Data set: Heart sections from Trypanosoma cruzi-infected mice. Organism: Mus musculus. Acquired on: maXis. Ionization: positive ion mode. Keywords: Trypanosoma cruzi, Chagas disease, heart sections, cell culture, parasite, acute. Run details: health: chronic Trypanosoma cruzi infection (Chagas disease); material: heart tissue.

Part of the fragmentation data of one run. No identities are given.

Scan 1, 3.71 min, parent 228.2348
106.0528 [21]
116.9819 [9]
118.9814 [11]
119.9507 [16]
120.0807 [7]
149.0234 [17]
191.1766 [12]
210.2261 [10]
228.2355 [100]

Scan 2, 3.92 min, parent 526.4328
79.0591 [6]
85.1040 [5]
86.0996 [57]
88.0396 [14]
89.0618 [22]
93.0716 [3]
95.0877 [3]
98.9870 [30]
104.1103 [25]
110.0762 [4]
125.0028 [43]
133.0873 [14]
143.0133 [5]
155.0138 [8]
173.0260 [8]
177.1100 [4]
184.0756 [100]
185.0786 [8]
327.2044 [23]
328.2065 [4]
339.2924 [4]
341.3070 [16]
342.3090 [5]
343.3175 [4]
354.3022 [4]
506.3636 [5]
524.3726 [19]
526.4360 [10]

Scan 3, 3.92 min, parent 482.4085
83.0889 [10]
86.1002 [10]
87.0414 [10]
89.0622 [83]
95.0880 [14]
98.9879 [49]
104.1125 [25]
119.0872 [15]
123.0603 [28]
124.0180 [10]
125.0020 [14]
129.0465 [12]
133.0894 [20]
134.0969 [13]
177.1156 [25]
184.0750 [31]
215.1239 [16]
221.1238 [11]
221.1366 [11]
252.9110 [11]
271.2700 [11]
283.1772 [100]
284.1801 [13]
310.3092 [19]
341.3127 [40]
342.3161 [11]
390.2531 [10]
465.2166 [11]

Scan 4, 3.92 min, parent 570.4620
81.0759 [34]
83.0837 [16]
86.0634 [41]
86.1002 [49]
87.0514 [20]
89.0632 [100]
104.1084 [23]
122.0628 [15]
124.9974 [18]
133.0886 [39]
137.0432 [23]
143.0709 [13]
177.1102 [14]
180.1406 [15]
184.0133 [14]
184.0756 [45]
226.0318 [14]
236.1107 [15]
251.0792 [21]
261.1567 [13]
283.1828 [18]
341.1730 [14]
371.2255 [30]
426.3221 [15]
448.1565 [15]
497.8284 [16]
568.3634 [16]
570.4543 [50]

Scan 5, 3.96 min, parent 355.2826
93.0737 [9]
95.0606 [9]
157.1043 [8]
169.0238 [9]
171.0448 [11]
196.9475 [8]
226.1419 [10]
241.1422 [11]
333.7990 [6]
355.2827 [100]

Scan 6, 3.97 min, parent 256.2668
74.9401 [6]
79.0551 [7]
81.0738 [8]
88.0773 [7]
93.0726 [7]
98.1051 [8]
102.0797 [4]
105.1299 [10]
138.9731 [6]
142.0773 [6]
155.0096 [6]
246.9151 [6]
256.2660 [100]

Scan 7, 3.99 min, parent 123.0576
78.0365 [5]
79.0434 [4]
80.0524 [83]
96.0480 [21]
106.0308 [5]
123.0576 [100]

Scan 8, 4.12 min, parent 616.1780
468.1022 [5]
482.1189 [6]
483.1262 [12]
484.1328 [5]
496.1526 [7]
497.1431 [39]
498.1513 [100]
499.1545 [34]
500.1609 [5]
555.1696 [8]
557.1662 [70]
558.1682 [27]
559.1716 [4]
614.1831 [4]
616.1772 [66]

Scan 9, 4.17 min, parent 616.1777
470.1200 [3]
482.1208 [3]
483.1236 [10]
484.1305 [8]
495.1492 [5]
496.1523 [8]
497.1425 [38]
498.1498 [100]
499.1511 [32]
500.1571 [7]
555.1679 [7]
556.1677 [3]
557.1638 [77]
558.1660 [26]
559.1665 [5]
614.1823 [7]
616.1765 [61]

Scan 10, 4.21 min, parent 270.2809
84.0827 [12]
85.1039 [13]
88.0750 [14]
92.9526 [11]
110.0441 [13]
114.9706 [9]
116.9717 [10]
123.0469 [8]
134.0922 [9]
137.0494 [45]
139.1118 [13]
160.0086 [11]
176.0426 [10]
189.1121 [8]
213.0734 [12]
228.2280 [8]
229.1082 [11]
270.2836 [100]

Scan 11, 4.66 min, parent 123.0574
78.0350 [3]
80.0527 [43]
81.0542 [2]
96.0448 [12]
97.0782 [2]
123.0577 [100]

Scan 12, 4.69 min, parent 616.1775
87.0458 [5]
184.0765 [4]
482.1249 [4]
483.1221 [12]
484.1310 [5]
496.1500 [6]
497.1422 [44]
498.1507 [100]
499.1534 [30]
500.1550 [8]
555.1785 [4]
557.1147 [4]
557.1651 [76]
558.1674 [24]
559.1680 [6]
614.1770 [7]
616.1788 [78]

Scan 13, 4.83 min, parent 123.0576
78.0343 [4]
80.0521 [78]
81.0551 [8]
82.0675 [3]
83.0603 [3]
96.0450 [13]
105.0460 [5]
106.0317 [5]
123.0579 [100]

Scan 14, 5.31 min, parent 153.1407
83.0670 [11]
96.0830 [17]
97.0832 [9]
137.0840 [8]
153.1394 [100]

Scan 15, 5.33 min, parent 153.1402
84.0487 [14]
97.0639 [13]
111.0603 [19]
113.0747 [12]
119.9565 [18]
135.0336 [13]
135.0952 [18]
153.1424 [100]

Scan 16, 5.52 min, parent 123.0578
78.0392 [7]
80.0517 [61]
86.9917 [2]
95.0653 [3]
96.0484 [11]
106.0343 [2]
123.0577 [100]

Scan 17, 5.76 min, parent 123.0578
78.0368 [6]
80.0518 [60]
81.0579 [3]
82.0616 [4]
83.0634 [5]
94.0721 [2]
96.0453 [11]
106.0332 [4]
123.0577 [100]

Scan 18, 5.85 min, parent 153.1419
95.0597 [10]
102.0315 [10]
106.0712 [7]
111.0562 [7]
114.0939 [9]
119.0124 [11]
123.0994 [12]
153.1414 [100]

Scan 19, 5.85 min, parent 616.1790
81.0737 [5]
89.0645 [4]
90.0563 [4]
125.0003 [4]
184.0799 [5]
382.3558 [4]
468.0984 [6]
469.1258 [7]
480.3335 [4]
482.1202 [13]
483.1263 [11]
484.1336 [11]
495.1428 [4]
496.1591 [4]
497.1457 [22]
497.2347 [5]
498.1518 [100]
499.1484 [25]
500.1591 [5]
508.6039 [7]
547.3688 [6]
555.1728 [6]
556.1677 [4]
557.1629 [57]
558.1655 [32]
559.1784 [4]
614.1777 [7]
616.1771 [82]

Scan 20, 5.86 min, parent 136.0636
110.0382 [14]
119.0339 [28]
119.0643 [10]
120.0857 [22]
136.0614 [100]

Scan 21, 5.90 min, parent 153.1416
79.0536 [8]
93.0733 [11]
95.0630 [11]
106.0666 [4]
111.0751 [12]
153.1412 [100]

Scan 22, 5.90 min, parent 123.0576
78.0357 [4]
80.0521 [67]
81.0511 [5]
83.0627 [9]
84.0627 [2]
96.0463 [6]
97.0517 [2]
105.0456 [2]
106.0308 [3]
123.0581 [100]

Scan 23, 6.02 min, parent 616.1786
87.0472 [6]
110.0362 [4]
170.0971 [4]
236.0657 [5]
249.1116 [5]
310.3159 [5]
314.0536 [4]
468.1029 [4]
471.1261 [4]
482.1231 [5]
483.1266 [20]
484.1301 [8]
496.1479 [13]
497.1452 [66]
498.0982 [4]
498.1482 [100]
499.1493 [41]
500.1559 [11]
509.1302 [4]
555.1345 [4]
555.1690 [9]
556.1643 [5]
557.0844 [4]
557.1627 [100]
558.1630 [35]
559.1682 [12]
613.3519 [7]
616.1773 [92]

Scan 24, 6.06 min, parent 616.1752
471.1173 [4]
481.1404 [3]
482.1183 [5]
483.1237 [10]
484.1209 [5]
485.1411 [3]
495.1446 [3]
496.1521 [9]
497.1491 [29]
498.1485 [100]
499.1523 [28]
500.1544 [4]
528.1499 [3]
557.1646 [74]
558.1655 [26]
559.1705 [4]
616.1785 [66]

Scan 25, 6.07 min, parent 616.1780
184.0749 [4]
468.1002 [4]
482.1175 [6]
483.1261 [14]
484.1583 [3]
485.1386 [3]
496.1650 [4]
497.1465 [43]
498.1498 [100]
499.1523 [27]
500.1562 [4]
528.1224 [5]
555.1718 [6]
557.1644 [68]
558.1667 [24]
614.1738 [7]
616.1774 [59]

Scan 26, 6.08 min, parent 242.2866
81.0727 [10]
112.1120 [14]
129.0510 [22]
133.0712 [4]
137.0991 [13]
148.0938 [20]
148.9646 [9]
156.0914 [7]
169.0237 [11]
172.9787 [14]
185.1054 [16]
185.1348 [11]
197.0895 [11]
242.2881 [100]

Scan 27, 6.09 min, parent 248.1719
80.9500 [9]
83.0633 [39]
105.0437 [7]
107.0649 [19]
108.0711 [7]
124.0905 [100]
148.0890 [31]
164.0596 [8]
165.0896 [8]
165.1130 [5]
184.1120 [9]
189.1177 [7]
203.0847 [7]
204.1440 [7]
207.1438 [7]
212.8783 [7]

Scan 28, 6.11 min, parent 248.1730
83.0646 [5]
107.0617 [4]
117.0798 [5]
123.0598 [11]
124.0909 [100]
125.0913 [3]
148.0879 [23]
148.9564 [3]
165.0090 [5]
165.1157 [24]
166.1152 [6]
189.1156 [5]
196.9258 [3]
203.8862 [4]
226.0744 [4]
229.0788 [7]
232.0082 [4]
233.1721 [5]

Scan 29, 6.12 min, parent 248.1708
76.9366 [3]
83.0632 [30]
95.0614 [6]
107.0617 [15]
124.0900 [100]
147.0271 [5]
148.0899 [16]
149.0900 [4]
165.1135 [14]
189.1175 [4]
190.1248 [4]

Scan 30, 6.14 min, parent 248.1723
80.0291 [3]
80.0492 [4]
83.0626 [17]
107.0608 [8]
121.0795 [3]
124.0893 [100]
148.0891 [11]
204.9312 [4]
205.1095 [3]
230.1461 [4]
245.7901 [3]

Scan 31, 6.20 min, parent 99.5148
74.9411 [22]
88.0057 [21]
96.0091 [13]
97.0109 [100]

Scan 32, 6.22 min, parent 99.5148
74.9414 [21]
84.9491 [15]
87.9179 [24]
88.0073 [37]
97.0126 [100]
98.0033 [15]
